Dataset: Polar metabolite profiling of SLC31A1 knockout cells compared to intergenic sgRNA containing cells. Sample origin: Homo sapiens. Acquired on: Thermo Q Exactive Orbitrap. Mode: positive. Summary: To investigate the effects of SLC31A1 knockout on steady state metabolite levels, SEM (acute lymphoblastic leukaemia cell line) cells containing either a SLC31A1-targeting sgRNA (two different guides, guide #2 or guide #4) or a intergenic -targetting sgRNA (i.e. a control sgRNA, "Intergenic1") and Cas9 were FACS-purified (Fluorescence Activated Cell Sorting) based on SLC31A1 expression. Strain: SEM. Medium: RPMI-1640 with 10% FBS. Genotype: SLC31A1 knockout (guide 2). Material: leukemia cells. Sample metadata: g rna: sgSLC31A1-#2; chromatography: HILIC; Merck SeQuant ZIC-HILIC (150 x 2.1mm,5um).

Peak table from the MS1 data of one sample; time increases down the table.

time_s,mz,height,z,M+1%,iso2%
243,289.137,1.6e5,-,-,-
243,166.050,1.1e5,-,-,-
243,219.174,1.0e5,-,-,-
243,136.022,1.0e5,-,-,-
244,411.944,1.1e6,-,-,-
244,428.951,7.8e5,-,-,-
244,213.087,5.3e5,-,-,-
244,219.076,2.2e5,-,-,-
244,218.082,1.5e5,-,-,-
244,259.081,1.4e5,-,-,-
244,229.082,1.0e5,-,-,-
244,111.744,1.0e5,-,-,-
245,203.102,1.4e5,-,-,-
246,176.092,7.5e5,1,10,-
246,449.980,4.2e5,-,-,-
246,230.066,3.8e5,1,14,-
246,445.872,1.5e5,-,-,-
246,257.113,1.2e5,-,-,-
249,446.003,8.5e5,1,21,-
249,469.202,2.5e5,-,-,-
249,185.044,1.0e5,-,-,-
250,111.493,3.2e5,-,-,-
250,112.050,1.7e5,-,-,-
251,446.235,3.0e5,-,-,-
251,301.136,2.1e5,-,-,-
251,237.039,1.7e5,-,-,-
252,200.092,1.7e5,-,-,-
252,204.087,1.7e5,-,-,-
252,158.190,1.6e5,-,-,-
252,195.076,1.5e5,-,-,-
252,113.023,1.2e5,-,-,-
253,272.076,1.4e5,-,-,-
253,151.087,1.3e5,-,-,-
253,162.055,1.0e5,-,-,-
254,143.027,5.7e5,-,-,-
254,217.104,4.3e5,-,-,-
254,161.038,3.3e5,-,-,-
254,114.055,2.4e5,-,-,-
254,203.055,1.7e5,-,-,-
254,446.037,1.6e5,-,-,-
254,155.034,1.6e5,-,-,-
254,445.201,1.1e5,-,-,-
256,173.044,5.8e5,-,-,-
256,336.023,5.4e5,-,-,-
256,143.074,1.6e5,-,-,-
256,435.939,1.0e5,-,-,-
257,89.997,6.1e5,-,-,-
257,98.071,3.9e5,-,-,-
257,414.227,2.0e5,-,-,-
257,199.071,1.4e5,-,-,-
258,429.953,1.5e5,-,-,-
259,143.035,1.3e5,-,-,-
260,144.079,3.5e5,-,-,-
260,492.985,1.8e5,-,-,-
260,221.059,1.6e5,-,-,-
261,101.071,7.6e5,-,-,-
261,112.087,7.3e5,-,-,-
261,98.071,5.2e5,-,-,-
261,97.076,5.0e5,-,-,-
261,165.077,1.8e5,-,-,-
261,207.124,1.3e5,-,-,-
261,90.217,1.1e5,-,-,-
262,136.062,1.1e6,1,6,-
264,90.108,2.3e5,-,-,-
265,89.997,8.6e5,-,-,-
265,187.071,2.6e5,-,-,-
265,107.060,1.5e5,-,-,-
266,139.050,4.6e5,-,-,-
266,144.065,2.3e5,-,-,-
266,337.031,2.0e5,-,-,-
266,169.061,9.7e4,-,-,-
267,157.061,9.8e5,1,9,-
267,481.049,2.4e5,-,-,-
267,178.050,1.8e5,-,-,-
267,210.133,1.6e5,-,-,-
267,241.028,1.2e5,-,-,-
268,117.085,1.1e6,-,-,-
268,98.071,1.1e6,-,-,-
268,137.082,9.3e5,-,-,-
268,114.066,9.2e5,-,-,-
268,140.082,7.3e5,-,-,-
268,154.097,5.9e5,-,-,-
268,155.081,5.1e5,-,-,-
268,136.087,5.1e5,-,-,-
268,85.076,4.4e5,-,-,-
268,110.071,4.3e5,-,-,-
268,244.053,4.3e5,-,-,-
268,115.087,3.5e5,-,-,-
268,126.066,3.5e5,-,-,-
268,127.087,2.5e5,-,-,-
268,122.071,2.3e5,-,-,-
268,166.097,2.2e5,-,-,-
268,156.077,1.9e5,-,-,-
268,148.087,1.7e5,-,-,-
268,195.123,1.6e5,-,-,-
268,218.103,9.8e4,-,-,-
269,89.995,3.8e5,-,-,-
269,182.045,1.0e5,-,-,-
271,89.996,9.5e5,-,-,-
271,413.787,2.3e5,-,-,-
271,247.115,1.2e5,-,-,-
272,173.092,4.6e5,-,-,-
273,225.039,5.9e5,1,15,-
273,457.200,4.0e5,1,17,-
274,414.028,5.5e5,-,-,-
274,90.108,3.9e5,-,-,-
274,103.500,2.6e5,-,-,-
274,414.221,2.1e5,-,-,-
274,200.055,1.8e5,-,-,-
275,104.070,9.1e5,-,-,-
275,112.087,2.4e5,-,-,-
275,218.139,2.3e5,-,-,-
275,137.023,1.9e5,-,-,-
275,205.064,1.2e5,-,-,-
276,168.149,1.1e5,-,-,-
277,260.076,2.4e5,-,-,-
277,128.034,2.0e5,-,-,-
279,869.942,2.3e5,-,-,-
279,197.044,2.1e5,-,-,-
279,118.082,1.7e5,-,-,-
281,129.104,1.5e5,-,-,-
282,137.082,7.7e5,-,-,-
282,112.087,4.6e5,-,-,-
282,241.154,4.2e5,-,-,-
282,126.066,3.0e5,-,-,-
282,163.098,2.9e5,-,-,-
282,125.082,2.5e5,-,-,-
282,73.076,2.3e5,-,-,-
282,166.097,2.1e5,-,-,-
282,413.951,1.8e5,-,-,-
282,184.006,1.5e5,-,-,-
282,191.093,1.4e5,-,-,-
282,206.103,1.2e5,-,-,-
282,170.093,1.2e5,-,-,-
283,830.903,1.0e5,-,-,-
284,162.055,1.0e6,1,9,-
284,193.083,1.7e5,-,-,-
285,180.065,7.0e5,1,12,-
291,414.223,3.5e5,-,-,-
291,414.985,1.7e5,-,-,-
291,413.943,1.7e5,-,-,-
292,201.087,7.8e5,1,11,-
292,192.087,7.6e5,1,9,-
292,396.979,4.8e5,-,-,-
292,158.090,1.2e5,-,-,-
292,165.066,1.1e5,-,-,-
295,187.108,1.0e6,1,9,-
297,126.055,1.9e5,-,-,-
297,129.099,1.6e5,-,-,-
298,414.028,7.5e5,-,-,-
298,810.054,2.5e5,-,-,-
298,334.979,1.1e5,-,-,-
298,176.175,1.1e5,-,-,-
299,121.084,9.5e5,-,-,-
299,414.050,2.6e5,-,-,-
299,184.097,2.0e5,-,-,-
299,175.116,1.8e5,-,-,-
299,207.113,1.3e5,-,-,-
300,202.107,3.8e5,-,-,-
300,158.090,3.7e5,-,-,-
300,199.116,2.7e5,-,-,-
300,572.084,1.7e5,-,-,-
300,176.051,1.2e5,-,-,-
300,144.081,1.1e5,-,-,-
302,217.140,4.2e5,-,-,-
302,176.105,2.7e5,-,-,-
302,176.120,1.9e5,-,-,-
302,125.098,1.3e5,-,-,-
302,413.910,1.3e5,-,-,-
302,129.143,1.2e5,-,-,-
302,414.093,1.0e5,-,-,-
303,111.081,1.1e6,-,-,-
303,140.107,9.4e5,-,-,-
303,118.065,3.7e5,-,-,-
303,103.054,1.7e5,-,-,-
303,178.118,1.4e5,-,-,-
303,171.103,1.4e5,-,-,-
304,124.085,5.5e5,-,-,-
304,140.079,3.5e5,-,-,-
304,152.107,3.4e5,-,-,-
304,114.073,1.9e5,-,-,-
304,414.058,1.8e5,-,-,-
304,228.243,1.3e5,-,-,-
304,190.086,1.0e5,-,-,-
305,130.159,1.1e6,1,13,-
305,90.108,4.8e5,-,-,-
305,415.972,1.8e5,-,-,-
306,810.008,3.8e5,-,-,-
306,169.084,1.7e5,-,-,-
306,131.049,1.4e5,-,-,-
306,90.219,1.1e5,-,-,-
307,813.973,8.2e5,-,-,-
307,231.097,3.8e5,-,-,-
307,413.774,3.3e5,-,-,-
307,350.986,1.9e5,-,-,-
307,127.098,1.1e5,-,-,-
309,129.066,8.6e5,-,-,-
309,379.971,8.2e5,1,8,13
309,414.042,5.0e5,-,-,-
309,129.107,4.1e5,-,-,-
309,149.060,3.2e5,-,-,-
309,90.218,1.5e5,-,-,-
309,395.994,1.4e5,-,-,-
309,184.006,1.3e5,-,-,-
309,174.107,9.7e4,-,-,-
310,129.110,1.5e5,-,-,-
310,158.110,1.2e5,-,-,-
311,414.228,5.1e5,-,-,-
311,90.108,5.1e5,-,-,-
311,380.963,4.2e5,-,-,-
311,103.500,3.2e5,-,-,-
311,415.978,1.2e5,-,-,-
312,123.080,6.0e5,-,-,-
312,814.973,2.3e5,1,52,-
313,413.968,6.7e5,-,-,-
317,418.008,4.3e5,-,-,-
317,413.788,3.4e5,1,24,-
317,414.236,3.3e5,-,-,-
317,112.087,1.4e5,-,-,-
319,103.500,2.9e5,-,-,-
319,137.071,1.5e5,-,-,-
320,417.996,3.5e5,-,-,-
321,198.087,5.0e5,1,21,-
321,245.095,1.9e5,-,-,-
322,403.005,8.3e5,1,16,8
322,215.066,6.5e5,1,12,-
322,309.126,5.5e5,1,20,-
322,160.043,2.4e5,-,-,-
322,183.076,2.0e5,-,-,-
322,231.061,1.8e5,-,-,-
322,414.091,1.3e5,-,-,-
322,268.081,1.1e5,-,-,-
322,276.071,1.1e5,-,-,-
323,491.983,7.2e5,-,-,-
323,398.976,3.8e5,-,-,-
323,335.006,3.2e5,-,-,-
323,168.066,2.7e5,-,-,-
323,243.060,2.7e5,-,-,-
323,180.065,2.2e5,-,-,-
323,103.039,2.1e5,-,-,-
323,146.081,1.4e5,-,-,-
323,238.034,1.4e5,-,-,-
323,199.983,1.3e5,-,-,-
323,185.044,1.2e5,-,-,-
323,337.003,1.2e5,-,-,-
323,197.056,1.2e5,-,-,-
323,493.979,1.0e5,-,-,-
323,830.904,9.8e4,-,-,-
323,226.071,9.7e4,-,-,-
325,214.071,5.1e5,1,11,16
325,127.050,3.7e5,-,-,-
325,123.055,3.5e5,-,-,-
325,142.063,3.3e5,-,-,-
325,173.100,2.9e5,-,-,-
325,196.060,1.6e5,-,-,-
325,156.102,1.4e5,-,-,-
325,275.076,1.3e5,-,-,-
326,345.086,1.1e6,1,22,-
326,120.065,8.7e5,-,-,-
326,276.144,7.8e5,1,13,-
326,174.089,3.7e5,-,-,-
326,199.071,3.3e5,-,-,-
326,184.060,2.9e5,-,-,-
326,226.132,2.4e5,-,-,-
326,73.076,2.3e5,-,-,-
326,112.087,2.3e5,-,-,-
326,257.077,1.8e5,-,-,-
326,143.053,1.6e5,-,-,-
326,191.048,1.3e5,-,-,-
326,198.076,1.2e5,-,-,-
326,117.085,1.1e5,-,-,-
326,140.082,1.1e5,-,-,-
326,159.115,1.0e5,-,-,-
326,228.086,9.7e4,-,-,-
327,137.071,8.6e5,1,10,-
327,124.039,5.8e5,-,-,-
327,447.972,2.7e5,1,31,-
327,213.087,2.3e5,-,-,-
327,217.071,1.9e5,-,-,-
327,445.201,1.1e5,-,-,-
327,255.097,1.0e5,-,-,-
327,160.122,1.0e5,-,-,-
328,148.060,7.6e5,-,-,-
328,274.092,3.6e5,-,-,-
328,251.069,1.9e5,-,-,-
328,378.102,1.2e5,-,-,-
328,258.097,1.2e5,-,-,-
328,248.076,1.2e5,-,-,-
328,251.046,1.2e5,-,-,-
328,199.108,1.2e5,-,-,-
328,98.096,1.1e5,-,-,-
328,343.066,1.0e5,-,-,-
329,249.087,1.1e6,1,23,-
329,364.989,3.9e5,-,-,-
329,130.069,2.8e5,-,-,-
329,373.168,2.2e5,-,-,-
329,132.096,1.9e5,-,-,-
329,82.052,1.5e5,-,-,-
329,245.113,1.4e5,-,-,-
329,182.045,1.1e5,-,-,-
330,788.614,3.5e5,-,-,-
330,209.092,2.1e5,-,-,-
330,144.102,1.6e5,-,-,-
330,185.056,1.4e5,-,-,-
330,134.081,1.4e5,-,-,-
330,420.332,1.3e5,-,-,-
330,166.050,1.1e5,-,-,-
330,158.170,1.0e5,-,-,-
332,446.981,4.0e5,-,-,-
332,139.050,2.6e5,-,-,-
332,380.984,2.2e5,-,-,-
333,528.074,2.9e5,1,28,-
333,87.044,2.1e5,-,-,-
333,283.092,1.2e5,-,-,-
334,192.066,1.6e5,-,-,-
334,361.169,1.0e5,-,-,-
335,301.048,7.4e5,1,13,-
335,169.061,2.8e5,-,-,-
335,138.122,2.7e5,-,-,-
335,158.111,2.4e5,-,-,-
335,212.084,1.7e5,-,-,-
335,112.084,1.4e5,-,-,-
335,212.055,1.3e5,-,-,-
335,155.045,1.0e5,-,-,-
335,560.045,1.0e5,-,-,-
336,230.066,6.7e5,1,9,-
336,180.146,4.8e5,-,-,-
336,374.144,3.0e5,-,-,-
336,352.162,2.6e5,-,-,-
336,158.124,2.1e5,-,-,-
337,173.128,5.2e5,-,-,-
337,91.107,4.8e5,-,-,-
337,201.052,2.5e5,-,-,-
337,535.091,2.0e5,-,-,-
337,370.233,1.8e5,-,-,-
337,703.572,9.9e4,-,-,-
338,137.023,8.4e5,1,10,-
338,139.115,3.2e5,-,-,-
338,169.049,3.1e5,-,-,-
338,377.250,2.1e5,-,-,-
338,133.099,1.7e5,-,-,-
338,139.075,1.4e5,-,-,-
338,132.061,1.4e5,-,-,-
338,132.109,1.2e5,-,-,-
338,127.087,1.1e5,-,-,-
338,158.064,1.0e5,-,-,-
338,136.022,1.0e5,-,-,-
340,271.038,1.1e6,1,11,-
340,129.105,9.6e5,-,-,-
340,289.136,5.7e5,-,-,-
340,140.034,3.3e5,-,-,-
340,86.099,2.3e5,-,-,-
340,786.598,1.9e5,-,-,-
340,123.044,1.8e5,-,-,-
340,256.081,1.7e5,-,-,-
340,210.076,1.4e5,-,-,-
340,762.594,1.1e5,-,-,-
340,125.082,1.1e5,-,-,-
340,192.077,1.1e5,-,-,-
341,140.071,2.4e5,-,-,-
341,71.013,1.3e5,-,-,-
341,164.092,1.1e5,-,-,-
342,188.092,4.5e5,-,-,-
342,144.065,3.3e5,-,-,-
342,296.060,1.2e5,-,-,-
342,107.049,1.2e5,-,-,-
342,207.149,1.1e5,-,-,-
343,203.103,8.3e5,1,12,-
343,151.039,5.7e5,-,-,-
343,318.118,5.4e5,-,-,-
343,260.113,2.2e5,-,-,-
343,127.039,1.7e5,-,-,-
343,170.045,1.4e5,-,-,-
343,569.960,1.1e5,-,-,-
343,228.086,1.1e5,-,-,-
343,139.039,1.0e5,-,-,-
343,114.055,1.0e5,-,-,-
343,180.065,9.7e4,-,-,-
344,238.071,5.4e5,1,15,-
344,156.065,4.1e5,-,-,-
344,760.582,3.7e5,-,-,-
344,141.055,2.2e5,-,-,-
344,113.023,2.1e5,-,-,-
344,301.136,2.0e5,-,-,-
344,115.123,1.8e5,-,-,-
344,112.039,9.9e4,-,-,-
345,120.065,7.4e5,-,-,-
345,76.076,3.6e5,-,-,-
345,227.055,1.6e5,-,-,-
345,71.013,1.3e5,-,-,-
346,174.076,6.0e5,-,-,-
346,206.102,3.0e5,-,-,-
346,253.011,1.8e5,-,-,-
346,214.972,1.4e5,-,-,-
348,237.037,5.4e5,-,-,-
348,85.028,2.0e5,-,-,-
348,450.933,1.9e5,-,-,-
348,356.097,1.3e5,-,-,-
348,215.069,1.2e5,-,-,-
349,157.061,6.2e5,-,-,-
